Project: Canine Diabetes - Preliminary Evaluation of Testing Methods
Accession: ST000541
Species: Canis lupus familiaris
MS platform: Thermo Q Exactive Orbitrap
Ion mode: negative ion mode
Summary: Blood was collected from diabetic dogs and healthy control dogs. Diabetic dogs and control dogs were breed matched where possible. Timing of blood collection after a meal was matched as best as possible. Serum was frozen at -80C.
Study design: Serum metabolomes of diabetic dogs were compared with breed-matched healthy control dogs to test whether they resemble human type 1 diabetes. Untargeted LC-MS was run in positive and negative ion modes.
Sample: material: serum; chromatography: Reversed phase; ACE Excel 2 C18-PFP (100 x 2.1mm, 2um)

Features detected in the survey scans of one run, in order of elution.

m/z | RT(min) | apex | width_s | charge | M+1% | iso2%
816.5233 | 14.81 | 8.4e4 | 40 | - | - | -
132.0566 | 14.81 | 8.2e4 | 3 | - | - | -
509.1241 | 14.81 | 7.3e4 | 29 | - | - | -
899.4942 | 14.81 | 1.6e5 | 52 | - | - | -
240.0596 | 14.81 | 1.3e5 | 3 | - | - | -
223.0278 | 14.81 | 1.0e5 | 3 | - | - | -
165.0407 | 14.82 | 1.6e5 | 4 | - | - | -
116.7950 | 14.83 | 9.5e4 | 5 | - | - | -
117.0601 | 14.83 | 1.1e5 | 4 | 1 | 8 | -
345.1856 | 14.83 | 7.9e4 | 2 | 1 | 27 | -
116.7977 | 14.83 | 8.4e4 | 2 | - | - | -
99.9253 | 14.84 | 3.0e5 | 1 | - | - | -
102.9328 | 14.87 | 1.4e5 | 2 | - | - | -
148.0517 | 14.87 | 7.9e4 | 1 | - | - | -
117.0624 | 14.88 | 7.2e4 | 2 | - | - | -
832.6055 | 14.88 | 1.2e5 | 64 | - | - | -
199.8508 | 14.89 | 9.5e4 | 72 | - | - | -
636.3930 | 14.89 | 7.1e4 | 3 | 1 | 39 | -
116.9615 | 14.90 | 1.5e5 | 9 | - | - | -
99.9254 | 14.92 | 3.1e5 | 5 | - | - | -
878.5920 | 14.92 | 1.7e5 | 67 | - | - | -
924.5068 | 14.93 | 1.0e5 | 62 | - | - | -
98.9389 | 14.93 | 2.0e5 | 65 | - | - | -
554.3827 | 14.93 | 8.7e4 | 6 | 1 | 39 | -
99.9254 | 14.97 | 3.3e5 | 14 | - | - | -
117.0609 | 14.98 | 1.1e5 | 3 | 1 | 8 | -
212.9107 | 14.98 | 1.1e5 | 54 | - | - | -
116.7981 | 14.99 | 7.5e4 | 2 | - | - | -
197.8079 | 14.99 | 9.6e4 | 8 | - | - | -
155.8657 | 15.00 | 1.1e5 | 29 | - | - | -
195.8110 | 15.00 | 7.6e4 | 15 | - | - | -
153.8685 | 15.00 | 1.7e5 | 28 | - | - | -
898.4913 | 15.02 | 2.6e5 | 56 | - | - | -
271.2278 | 15.08 | 1.5e5 | 3 | 1 | 20 | -
116.8949 | 15.09 | 1.5e5 | 61 | - | - | -
102.9328 | 15.10 | 1.6e5 | 2 | - | - | -
148.0517 | 15.10 | 8.2e4 | 1 | - | - | -
925.5092 | 15.10 | 7.3e4 | 62 | - | - | -
269.2121 | 15.13 | 8.9e4 | 2 | 1 | 11 | -
879.5953 | 15.18 | 9.1e4 | 61 | - | - | -
99.9254 | 15.20 | 3.3e5 | 5 | - | - | -
116.7945 | 15.20 | 7.7e4 | 1 | - | - | -
117.0608 | 15.20 | 1.3e5 | 1 | - | - | -
116.7985 | 15.20 | 7.2e4 | 1 | - | - | -
415.3429 | 15.22 | 1.9e5 | 2 | 1 | 25 | -
582.3774 | 15.22 | 1.1e5 | 5 | 1 | 34 | 6
116.9636 | 15.22 | 1.3e5 | 5 | - | - | -
122.0360 | 15.23 | 1.3e5 | 7 | - | - | -
91.0298 | 15.24 | 8.3e4 | 15 | - | - | -
83.0246 | 15.24 | 5.3e5 | 2 | - | - | -
136.0515 | 15.24 | 1.5e5 | 5 | - | - | -
90.0093 | 15.24 | 7.9e4 | 1 | - | - | -
104.0252 | 15.24 | 7.5e4 | 1 | - | - | -
110.0360 | 15.27 | 1.7e5 | 14 | - | - | -
107.0441 | 15.29 | 1.7e5 | 13 | - | - | -
116.9636 | 15.29 | 1.2e5 | 2 | - | - | -
117.0604 | 15.29 | 1.2e5 | 3 | - | - | -
116.7986 | 15.29 | 7.9e4 | 2 | - | - | -
112.9987 | 15.30 | 9.8e4 | 7 | - | - | -
301.2173 | 15.32 | 8.0e4 | 2 | 1 | 25 | -
116.7956 | 15.34 | 9.3e4 | 1 | - | - | -
99.9254 | 15.36 | 3.4e5 | 14 | - | - | -
90.0093 | 15.39 | 9.5e4 | 1 | - | - | -
159.0675 | 15.40 | 8.0e4 | 1 | - | - | -
171.0675 | 15.40 | 7.6e4 | 3 | - | - | -
149.0466 | 15.40 | 7.3e4 | 4 | - | - | -
117.0603 | 15.41 | 1.3e5 | 3 | - | - | -
116.7954 | 15.42 | 1.1e5 | 2 | - | - | -
857.6009 | 15.46 | 7.7e4 | 118 | - | - | -
277.2171 | 15.46 | 8.7e4 | 2 | - | - | -
145.0518 | 15.49 | 2.8e5 | 2 | - | - | -
163.0625 | 15.49 | 1.6e5 | 3 | - | - | -
132.0566 | 15.49 | 1.1e5 | 2 | - | - | -
148.0517 | 15.49 | 9.9e4 | 2 | - | - | -
121.0521 | 15.49 | 9.0e4 | 3 | - | - | -
116.9636 | 15.49 | 1.5e5 | 4 | - | - | -
117.0603 | 15.50 | 1.3e5 | 2 | - | - | -
116.7951 | 15.50 | 1.2e5 | 2 | - | - | -
99.9254 | 15.51 | 3.4e5 | 2 | - | - | -
926.5219 | 15.56 | 2.1e5 | 122 | 1 | 67 | -
116.7953 | 15.56 | 8.5e4 | 2 | - | - | -
99.9254 | 15.56 | 3.2e5 | 7 | - | - | -
112.9987 | 15.56 | 1.0e5 | 5 | - | - | -
117.0608 | 15.57 | 9.7e4 | 1 | - | - | -
157.0518 | 15.59 | 1.5e5 | 1 | - | - | -
132.0566 | 15.59 | 1.2e5 | 2 | - | - | -
148.0517 | 15.59 | 9.9e4 | 1 | - | - | -
163.0625 | 15.60 | 1.3e5 | 7 | - | - | -
116.9617 | 15.61 | 1.6e5 | 35 | - | - | -
90.0093 | 15.63 | 7.6e4 | 1 | - | - | -
99.9254 | 15.66 | 3.3e5 | 5 | - | - | -
223.0279 | 15.66 | 8.4e4 | 3 | - | - | -
240.0597 | 15.66 | 1.3e5 | 3 | - | - | -
241.0561 | 15.66 | 7.8e4 | 4 | - | - | -
313.0784 | 15.67 | 3.8e5 | 4 | 1 | 27 | -
581.1405 | 15.67 | 1.1e5 | 3 | 1 | 50 | 35
116.8947 | 15.68 | 1.6e5 | 27 | - | - | -
112.9987 | 15.69 | 9.4e4 | 4 | - | - | -
327.2329 | 15.73 | 2.0e5 | 2 | 1 | 26 | -
117.0600 | 15.73 | 8.3e4 | 2 | - | - | -
116.7952 | 15.73 | 8.3e4 | 2 | - | - | -
257.8455 | 15.74 | 1.0e5 | 125 | - | - | -
83.0246 | 15.75 | 5.5e5 | 1 | - | - | -
90.0093 | 15.75 | 9.6e4 | 1 | - | - | -
104.0252 | 15.75 | 8.0e4 | 1 | - | - | -
91.0298 | 15.76 | 9.6e4 | 31 | - | - | -
112.9987 | 15.77 | 9.2e4 | 4 | - | - | -
116.9638 | 15.79 | 1.2e5 | 4 | - | - | -
91.0297 | 15.80 | 9.3e4 | 2 | - | - | -
99.9254 | 15.81 | 3.3e5 | 6 | - | - | -
205.9662 | 15.82 | 1.5e5 | 5 | - | - | -
145.0518 | 15.82 | 3.6e5 | 2 | - | - | -
107.0441 | 15.82 | 2.2e5 | 2 | - | - | -
122.0360 | 15.82 | 1.6e5 | 2 | - | - | -
136.0515 | 15.82 | 1.6e5 | 2 | - | - | -
132.0566 | 15.82 | 1.3e5 | 2 | - | - | -
148.0517 | 15.82 | 1.1e5 | 1 | - | - | -
171.0673 | 15.82 | 9.9e4 | 1 | - | - | -
149.0466 | 15.82 | 9.4e4 | 2 | - | - | -
159.0675 | 15.82 | 9.3e4 | 1 | - | - | -
107.0250 | 15.82 | 9.2e4 | 2 | - | - | -
186.0785 | 15.82 | 8.4e4 | 1 | - | - | -
147.0675 | 15.82 | 7.3e4 | 1 | - | - | -
194.9736 | 15.82 | 7.3e4 | 2 | - | - | -
91.0298 | 15.83 | 8.2e4 | 10 | - | - | -
116.7946 | 15.83 | 1.1e5 | 3 | - | - | -
140.9861 | 15.84 | 1.9e5 | 143 | - | - | -
117.0606 | 15.84 | 1.5e5 | 3 | 1 | 6 | -
116.7983 | 15.85 | 1.1e5 | 2 | - | - | -
286.8410 | 15.86 | 7.9e4 | 44 | - | - | -
99.9253 | 15.86 | 3.4e5 | 3 | - | - | -
217.8537 | 15.87 | 2.9e5 | 139 | - | - | -
116.7954 | 15.89 | 8.5e4 | 1 | - | - | -
99.9254 | 15.90 | 3.4e5 | 3 | - | - | -
116.9638 | 15.91 | 1.2e5 | 2 | - | - | -
401.1473 | 15.92 | 7.2e4 | 3 | - | - | -
116.9618 | 15.93 | 1.6e5 | 48 | - | - | -
116.8957 | 15.93 | 1.6e5 | 15 | - | - | -
256.8462 | 15.95 | 4.1e5 | 136 | - | - | -
117.0598 | 15.96 | 1.1e5 | 1 | - | - | -
135.8947 | 15.96 | 4.4e5 | 98 | - | - | -
116.7972 | 15.96 | 1.0e5 | 1 | - | - | -
403.1581 | 15.97 | 2.6e5 | 2 | 1 | 31 | 8
132.9003 | 15.97 | 1.9e5 | 97 | - | - | -
137.8918 | 15.97 | 1.5e5 | 92 | - | - | -
451.1636 | 15.97 | 1.2e5 | 3 | 1 | 34 | 44
371.2201 | 15.97 | 2.3e5 | 3 | 1 | 26 | -
214.8593 | 15.97 | 1.4e5 | 135 | - | - | -
349.2384 | 15.97 | 8.2e4 | 2 | 1 | 15 | -
99.9254 | 16.01 | 3.5e5 | 2 | - | - | -
112.9989 | 16.01 | 8.4e4 | 3 | - | - | -
174.8635 | 16.03 | 1.2e5 | 88 | - | - | -
117.0600 | 16.06 | 1.1e5 | 3 | - | - | -
218.8532 | 16.07 | 3.9e5 | 139 | - | - | -
91.0298 | 16.07 | 8.3e4 | 7 | - | - | -
99.9253 | 16.07 | 3.3e5 | 5 | - | - | -
116.7954 | 16.07 | 1.2e5 | 3 | - | - | -
922.5787 | 16.07 | 9.9e4 | 116 | - | - | -
117.0629 | 16.09 | 8.4e4 | 1 | - | - | -
116.7985 | 16.09 | 8.3e4 | 4 | - | - | -
159.0674 | 16.09 | 8.1e4 | 2 | - | - | -
116.9635 | 16.10 | 1.5e5 | 2 | - | - | -
90.0093 | 16.10 | 9.1e4 | 1 | - | - | -
194.9736 | 16.10 | 8.2e4 | 3 | - | - | -
186.0784 | 16.10 | 7.9e4 | 2 | - | - | -
220.8490 | 16.11 | 1.4e5 | 138 | - | - | -
329.2488 | 16.11 | 1.3e5 | 3 | 1 | 28 | -
90.0094 | 16.12 | 1.4e5 | 1 | - | - | -
104.0252 | 16.12 | 9.6e4 | 1 | - | - | -
107.0250 | 16.12 | 8.9e4 | 4 | - | - | -
148.0517 | 16.12 | 8.3e4 | 1 | - | - | -
116.9633 | 16.14 | 1.4e5 | 2 | - | - | -
99.9254 | 16.15 | 3.2e5 | 4 | - | - | -
117.0608 | 16.15 | 9.9e4 | 1 | - | - | -
99.9253 | 16.18 | 3.3e5 | 1 | - | - | -
142.9290 | 16.21 | 4.2e5 | 191 | - | - | -
98.9389 | 16.21 | 2.9e5 | 34 | - | - | -
159.9391 | 16.21 | 1.7e5 | 9 | - | - | -
113.9265 | 16.21 | 8.1e4 | 17 | - | - | -
162.9310 | 16.21 | 2.3e5 | 7 | - | - | -
118.9233 | 16.21 | 1.2e5 | 2 | - | - | -
661.3985 | 16.21 | 7.7e4 | 3 | - | - | -
398.1318 | 16.21 | 7.1e4 | 3 | - | - | -
107.0361 | 16.22 | 4.2e5 | 16 | - | - | -
99.9254 | 16.22 | 3.5e5 | 6 | - | - | -
427.1632 | 16.22 | 2.8e5 | 4 | 1 | 25 | 46
473.2824 | 16.22 | 1.5e5 | 16 | 1 | 32 | 6
161.9352 | 16.22 | 1.3e5 | 13 | - | - | -
325.2381 | 16.22 | 1.2e5 | 3 | 1 | 24 | -
102.9325 | 16.22 | 2.7e5 | 109 | - | - | -
347.2202 | 16.22 | 1.3e5 | 3 | 1 | 23 | -
92.0250 | 16.27 | 3.7e5 | 76 | - | - | -
110.0360 | 16.27 | 2.1e5 | 6 | - | - | -
122.0360 | 16.27 | 2.0e5 | 1 | - | - | -
136.0514 | 16.27 | 1.8e5 | 1 | - | - | -
163.0625 | 16.27 | 1.7e5 | 2 | - | - | -
90.0093 | 16.27 | 1.4e5 | 1 | - | - | -
132.0566 | 16.27 | 1.4e5 | 1 | 1 | 6 | -
118.0409 | 16.27 | 1.3e5 | 4 | - | - | -
124.0516 | 16.27 | 1.3e5 | 2 | - | - | -
121.0520 | 16.27 | 1.3e5 | 1 | - | - | -
91.0298 | 16.27 | 1.2e5 | 11 | - | - | -
104.0252 | 16.27 | 1.1e5 | 1 | - | - | -
107.0250 | 16.27 | 1.1e5 | 1 | - | - | -
148.0517 | 16.27 | 9.6e4 | 1 | - | - | -
171.0673 | 16.27 | 8.9e4 | 1 | - | - | -
108.0202 | 16.27 | 8.9e4 | 1 | - | - | -
159.0675 | 16.27 | 8.8e4 | 1 | - | - | -
186.0784 | 16.27 | 7.1e4 | 1 | - | - | -
194.9736 | 16.27 | 7.2e4 | 2 | - | - | -
445.3325 | 16.29 | 9.5e4 | 4 | 1 | 34 | -
252.9032 | 16.29 | 8.4e4 | 123 | - | - | -
606.4091 | 16.30 | 1.1e5 | 12 | - | - | -
605.4055 | 16.31 | 2.9e5 | 11 | - | - | -
383.1895 | 16.31 | 1.5e5 | 7 | 1 | 34 | -
116.7947 | 16.31 | 7.5e4 | 2 | - | - | -
185.9159 | 16.31 | 1.0e5 | 139 | - | - | -
117.0607 | 16.31 | 9.4e4 | 1 | - | - | -
116.7982 | 16.31 | 7.5e4 | 1 | - | - | -
283.2640 | 16.32 | 8.4e4 | 7 | 1 | 25 | -
431.1947 | 16.33 | 1.2e5 | 8 | - | - | -
99.9254 | 16.34 | 3.3e5 | 15 | - | - | -
116.9635 | 16.34 | 1.5e5 | 10 | - | - | -
112.9987 | 16.34 | 9.6e4 | 6 | - | - | -
123.9020 | 16.36 | 1.9e5 | 53 | - | - | -
132.0567 | 16.36 | 1.7e5 | 1 | - | - | -
125.9000 | 16.36 | 1.3e5 | 49 | - | - | -
159.0675 | 16.36 | 1.1e5 | 1 | - | - | -
147.0675 | 16.36 | 1.0e5 | 1 | - | - | -
186.0785 | 16.36 | 8.3e4 | 1 | - | - | -
175.0624 | 16.36 | 8.0e4 | 1 | - | - | -
149.0467 | 16.37 | 7.2e4 | 14 | - | - | -
122.0360 | 16.38 | 2.1e5 | 3 | - | - | -
120.0567 | 16.38 | 2.1e5 | 4 | - | - | -
136.0515 | 16.38 | 1.7e5 | 1 | - | - | -
133.0520 | 16.38 | 1.5e5 | 17 | - | - | -
148.0518 | 16.38 | 1.4e5 | 1 | - | - | -
205.9663 | 16.38 | 1.2e5 | 5 | - | - | -
108.0202 | 16.38 | 9.3e4 | 5 | - | - | -
198.0783 | 16.38 | 7.2e4 | 1 | - | - | -
194.9736 | 16.44 | 7.8e4 | 6 | - | - | -
90.0094 | 16.44 | 9.1e4 | 1 | - | - | -
116.9622 | 16.45 | 1.4e5 | 5 | - | - | -
856.5986 | 16.46 | 3.0e5 | 121 | - | - | -
329.2489 | 16.47 | 9.1e4 | 3 | 1 | 23 | -
116.8954 | 16.48 | 1.4e5 | 6 | - | - | -
117.0607 | 16.49 | 1.2e5 | 1 | - | - | -
109.0406 | 16.50 | 3.6e5 | 3 | 1 | 5 | -
145.0518 | 16.50 | 3.3e5 | 2 | 1 | 8 | -
131.0363 | 16.50 | 2.9e5 | 2 | 1 | 8 | 9
130.0410 | 16.50 | 2.6e5 | 2 | - | - | -
163.0625 | 16.50 | 1.6e5 | 3 | - | - | -
157.0518 | 16.50 | 1.6e5 | 2 | - | - | -
132.0566 | 16.50 | 1.4e5 | 2 | - | - | -
205.9371 | 16.50 | 1.3e5 | 18 | - | - | -
134.0359 | 16.50 | 1.3e5 | 2 | - | - | -
159.0675 | 16.50 | 9.6e4 | 1 | - | - | -
171.0674 | 16.50 | 9.4e4 | 2 | - | - | -
186.0785 | 16.50 | 8.6e4 | 1 | - | - | -
116.7981 | 16.50 | 8.0e4 | 1 | - | - | -
147.0675 | 16.50 | 7.9e4 | 2 | - | - | -
116.9623 | 16.52 | 1.3e5 | 5 | - | - | -
203.9393 | 16.53 | 1.8e5 | 18 | - | - | -
116.7954 | 16.53 | 8.5e4 | 2 | - | - | -
171.0674 | 16.55 | 7.7e4 | 1 | - | - | -
148.0517 | 16.55 | 7.5e4 | 1 | - | - | -
116.8950 | 16.56 | 1.4e5 | 4 | - | - | -
99.9254 | 16.57 | 2.8e5 | 1 | - | - | -
850.5608 | 16.57 | 2.6e5 | 35 | - | - | -
92.0250 | 16.58 | 2.9e5 | 22 | - | - | -
116.9617 | 16.62 | 1.4e5 | 8 | 1 | 14 | -
112.9986 | 16.62 | 1.0e5 | 4 | - | - | -
851.5640 | 16.63 | 1.4e5 | 44 | - | - | -
99.9254 | 16.64 | 3.0e5 | 5 | - | - | -
844.5614 | 16.65 | 8.4e4 | 119 | - | - | -
116.7957 | 16.66 | 8.2e4 | 4 | - | - | -
286.8410 | 16.67 | 7.6e4 | 46 | - | - | -
116.8948 | 16.67 | 1.6e5 | 25 | - | - | -
117.0597 | 16.68 | 7.2e4 | 5 | - | - | -
313.0784 | 16.68 | 5.2e5 | 4 | 1 | 26 | 17
655.1588 | 16.68 | 1.4e5 | 3 | 1 | 59 | 46
112.9986 | 16.70 | 1.1e5 | 2 | - | - | -
881.6111 | 16.71 | 8.0e4 | 38 | - | - | -
148.9388 | 16.72 | 9.3e4 | 47 | - | - | -
831.5946 | 16.76 | 1.3e5 | 47 | - | - | -
99.9254 | 16.77 | 3.0e5 | 7 | - | - | -
112.9987 | 16.78 | 1.3e5 | 4 | - | - | -
900.5054 | 16.79 | 9.6e4 | 29 | - | - | -
98.9389 | 16.80 | 2.2e5 | 19 | - | - | -
169.8341 | 16.82 | 1.0e5 | 28 | - | - | -
830.5900 | 16.83 | 2.9e5 | 56 | - | - | -
138.8602 | 16.83 | 1.0e5 | 28 | - | - | -
213.0152 | 16.83 | 1.3e5 | 27 | - | - | -
117.0598 | 16.84 | 9.6e4 | 2 | - | - | -
196.0250 | 16.84 | 8.9e4 | 28 | 1 | 11 | -
99.9254 | 16.84 | 3.4e5 | 7 | - | - | -
141.9238 | 16.84 | 2.7e5 | 107 | - | - | -
194.9057 | 16.84 | 2.0e5 | 141 | - | - | -
116.7954 | 16.84 | 9.7e4 | 2 | - | - | -
184.8968 | 16.84 | 7.1e4 | 25 | - | - | -
100.9607 | 16.85 | 5.7e5 | 122 | - | - | -
197.8079 | 16.85 | 7.2e4 | 19 | - | - | -
116.9619 | 16.85 | 1.6e5 | 20 | - | - | -
116.9636 | 16.85 | 1.2e5 | 2 | - | - | -
593.4787 | 16.86 | 1.3e5 | 5 | 1 | 46 | 8
102.9325 | 16.86 | 2.3e5 | 25 | - | - | -
176.8841 | 16.86 | 8.5e4 | 30 | - | - | -
174.8870 | 16.87 | 2.4e5 | 122 | - | - | -
260.9161 | 16.88 | 1.7e5 | 47 | - | - | -
328.9037 | 16.88 | 7.5e4 | 46 | - | - | -
875.4938 | 16.88 | 1.3e5 | 24 | 1 | 54 | -
113.9890 | 16.91 | 1.8e5 | 615 | - | - | -
104.9287 | 16.91 | 1.1e5 | 232 | - | - | -
90.9331 | 16.91 | 9.9e4 | 48 | - | - | -
99.9254 | 16.91 | 3.0e5 | 2 | - | - | -
874.4910 | 16.91 | 2.1e5 | 26 | - | - | -
116.7951 | 16.92 | 8.4e4 | 2 | - | - | -
248.9604 | 16.92 | 9.6e4 | 68 | - | - | -
87.0083 | 16.92 | 1.5e5 | 21 | - | - | -
89.0240 | 16.92 | 1.1e5 | 33 | - | - | -
117.0603 | 16.92 | 1.0e5 | 2 | - | - | -
92.0250 | 16.93 | 3.5e5 | 6 | - | - | -
121.9997 | 16.93 | 1.2e5 | 39 | - | - | -
92.0066 | 16.93 | 1.9e5 | 56 | - | - | -
129.9758 | 16.93 | 1.9e5 | 38 | - | - | -
180.9730 | 16.93 | 1.9e5 | 105 | - | - | -
182.9000 | 16.94 | 1.1e5 | 25 | - | - | -
176.8432 | 16.94 | 9.8e4 | 24 | - | - | -
112.9986 | 16.95 | 1.5e5 | 9 | - | - | -
99.9254 | 16.95 | 3.0e5 | 4 | - | - | -
80.9744 | 16.95 | 1.4e5 | 30 | - | - | -
148.9187 | 16.96 | 4.0e5 | 233 | - | - | -
102.9566 | 16.96 | 3.3e5 | 100 | - | - | -
880.6072 | 16.96 | 1.5e5 | 51 | - | - | -
138.8905 | 16.97 | 1.4e5 | 131 | - | - | -
870.5477 | 16.97 | 1.4e5 | 21 | 1 | 52 | 28
98.9389 | 16.97 | 2.1e5 | 3 | - | - | -
163.8974 | 16.97 | 9.6e4 | 38 | - | - | -
792.5318 | 16.98 | 1.1e5 | 17 | - | - | -
119.9077 | 16.98 | 7.4e4 | 37 | - | - | -
178.8424 | 16.99 | 1.0e5 | 26 | - | - | -
104.9536 | 16.99 | 1.3e5 | 29 | - | - | -
800.5449 | 16.99 | 1.2e5 | 14 | - | - | -
167.8367 | 17.00 | 8.9e4 | 27 | - | - | -
149.9944 | 17.00 | 5.4e5 | 108 | - | - | -
825.5482 | 17.00 | 9.9e4 | 4 | - | - | -
162.9824 | 17.00 | 1.7e5 | 42 | - | - | -
150.0428 | 17.02 | 7.5e4 | 1 | - | - | -
109.0280 | 17.02 | 6.0e5 | 1 | - | - | -
132.0321 | 17.02 | 5.8e5 | 2 | - | - | -
160.0629 | 17.02 | 5.5e5 | 2 | - | - | -
159.0556 | 17.02 | 4.6e5 | 2 | - | - | -
188.0577 | 17.02 | 4.5e5 | 2 | - | - | -
165.0417 | 17.02 | 4.0e5 | 2 | - | - | -
186.0784 | 17.02 | 3.6e5 | 2 | 1 | 9 | -
163.0625 | 17.02 | 3.6e5 | 1 | - | - | -
211.0737 | 17.02 | 3.4e5 | 2 | - | - | -
146.0235 | 17.02 | 3.4e5 | 2 | - | - | -
135.0439 | 17.02 | 3.2e5 | 2 | - | - | -
171.0561 | 17.02 | 3.2e5 | 2 | - | - | -
138.0309 | 17.02 | 3.0e5 | 2 | - | - | -
199.0737 | 17.02 | 2.9e5 | 2 | - | - | -
174.0785 | 17.02 | 2.8e5 | 1 | - | - | -
176.0577 | 17.02 | 2.7e5 | 1 | - | - | -
94.0407 | 17.02 | 2.6e5 | 5 | - | - | -
135.0676 | 17.02 | 2.6e5 | 1 | - | - | -
98.0357 | 17.02 | 2.5e5 | 1 | - | - | -
157.0401 | 17.02 | 2.5e5 | 2 | - | - | -
186.0421 | 17.02 | 2.5e5 | 2 | - | - | -
148.0393 | 17.02 | 2.4e5 | 2 | - | - | -
82.0406 | 17.02 | 2.2e5 | 2 | - | - | -
175.0624 | 17.02 | 2.2e5 | 2 | - | - | -
173.0716 | 17.02 | 2.2e5 | 1 | - | - | -
137.0468 | 17.02 | 2.2e5 | 2 | - | - | -
121.0239 | 17.02 | 2.1e5 | 3 | - | - | -
166.0159 | 17.02 | 2.0e5 | 3 | - | - | -
123.0439 | 17.02 | 2.0e5 | 2 | - | - | -
121.0157 | 17.02 | 1.9e5 | 2 | - | - | -
146.0599 | 17.02 | 1.8e5 | 2 | - | - | -
136.0152 | 17.02 | 1.8e5 | 2 | - | - | -
148.0629 | 17.02 | 1.8e5 | 1 | - | - | -
171.0434 | 17.02 | 1.8e5 | 2 | - | - | -
173.0587 | 17.02 | 1.8e5 | 2 | - | - | -
88.0061 | 17.02 | 1.8e5 | 1 | - | - | -
150.0550 | 17.02 | 1.8e5 | 1 | - | - | -
200.0578 | 17.02 | 1.7e5 | 2 | - | - | -
162.0426 | 17.02 | 1.7e5 | 2 | - | - | -
151.0262 | 17.02 | 1.6e5 | 2 | - | - | -
126.0309 | 17.02 | 1.6e5 | 2 | - | - | -
164.0341 | 17.02 | 1.6e5 | 2 | - | - | -
140.0465 | 17.02 | 1.6e5 | 1 | - | - | -
177.0417 | 17.02 | 1.5e5 | 2 | - | - | -
175.0507 | 17.02 | 1.5e5 | 1 | - | - | -
163.0261 | 17.02 | 1.5e5 | 1 | - | - | -
160.0268 | 17.02 | 1.4e5 | 2 | - | - | -
215.0684 | 17.02 | 1.3e5 | 1 | - | - | -
190.0735 | 17.02 | 1.3e5 | 1 | - | - | -
148.0275 | 17.02 | 1.3e5 | 3 | - | - | -
179.0572 | 17.02 | 1.3e5 | 2 | - | - | -
187.0501 | 17.02 | 1.3e5 | 2 | - | - | -
